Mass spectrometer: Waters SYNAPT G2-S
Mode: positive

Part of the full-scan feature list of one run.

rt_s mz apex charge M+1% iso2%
22 509.200 9.4e4 - - -
22 456.191 3.9e4 1 38 -
22 568.236 3.6e4 1 26 -
22 658.268 2.6e4 - - -
22 304.589 1.6e4 - - -
22 304.682 1.5e4 - - -
22 748.209 1.5e4 - - -
22 81.034 1.2e4 - - -
22 747.223 1.0e4 - - -
22 879.264 9.9e3 - - -
22 675.294 8.8e3 - - -
22 175.059 8.5e3 - - -
23 304.101 1.4e7 1 14 2
23 435.159 3.0e6 - - -
23 320.075 1.7e6 1 10 7
23 377.156 1.4e6 1 15 -
23 259.129 1.4e6 1 13 2
23 477.170 6.0e5 1 17 4
23 567.202 5.5e5 1 27 7
23 451.133 4.7e5 - - -
23 245.114 4.1e5 1 14 -
23 263.124 2.8e5 1 13 -
23 319.150 2.7e5 1 25 4
23 545.221 2.4e5 1 24 14
23 566.217 2.3e5 - - -
23 544.235 2.3e5 - - -
23 508.214 1.9e5 1 15 6
23 132.078 1.2e5 1 11 -
23 418.182 1.2e5 1 20 -
23 375.138 1.0e5 - - -
23 526.225 1.0e5 - - -
23 275.124 9.8e4 1 17 -
23 376.172 9.3e4 - - -
23 476.186 8.0e4 - - -
23 548.207 7.8e4 - - -
23 415.184 7.7e4 1 23 -
23 549.192 7.2e4 1 21 -
23 454.153 5.9e4 - - -
23 199.108 5.6e4 - - -
23 468.170 5.4e4 1 19 17
23 608.228 5.0e4 - - -
23 454.204 4.4e4 - - -
23 288.109 4.3e4 - - -
23 590.217 4.3e4 1 30 -
23 365.156 4.0e4 1 19 -
23 506.196 3.6e4 - - -
23 391.172 3.4e4 - - -
23 335.146 3.2e4 - - -
23 233.114 3.1e4 - - -
23 676.277 2.9e4 - - -
23 585.212 2.9e4 - - -
23 698.260 2.7e4 - - -
23 433.142 2.6e4 - - -
23 383.166 2.6e4 - - -
23 495.178 2.5e4 - - -
23 304.509 2.4e4 - - -
23 680.250 2.3e4 - - -
23 415.212 2.3e4 - - -
23 431.164 2.2e4 - - -
23 114.066 2.1e4 - - -
23 489.219 2.1e4 - - -
23 564.178 2.0e4 - - -
23 387.137 1.8e4 - - -
23 488.186 1.6e4 - - -
23 236.113 1.6e4 - - -
23 301.095 1.6e4 - - -
23 125.071 1.5e4 - - -
23 466.203 1.5e4 - - -
23 518.196 1.5e4 - - -
23 391.111 1.5e4 - - -
23 251.124 1.4e4 - - -
23 304.439 1.4e4 - - -
23 386.163 1.4e4 - - -
23 473.174 1.4e4 - - -
23 425.177 1.4e4 - - -
23 679.265 1.3e4 - - -
23 532.213 1.2e4 - - -
23 244.130 1.2e4 - - -
23 408.174 1.2e4 - - -
23 626.236 1.2e4 - - -
23 607.243 1.2e4 - - -
23 327.192 1.2e4 - - -
23 494.196 1.2e4 - - -
23 229.118 1.1e4 - - -
23 588.209 1.1e4 - - -
23 357.128 1.1e4 - - -
23 525.193 1.1e4 - - -
23 475.131 1.0e4 - - -
23 388.172 1.0e4 - - -
23 415.111 9.8e3 - - -
23 638.237 9.3e3 - - -
23 434.126 9.3e3 - - -
23 440.163 9.2e3 - - -
23 470.126 9.0e3 - - -
23 622.247 9.0e3 - - -
23 428.166 8.9e3 - - -
23 616.165 8.6e3 - - -
23 531.230 8.6e3 - - -
23 279.119 8.5e3 - - -
23 213.086 8.3e3 - - -
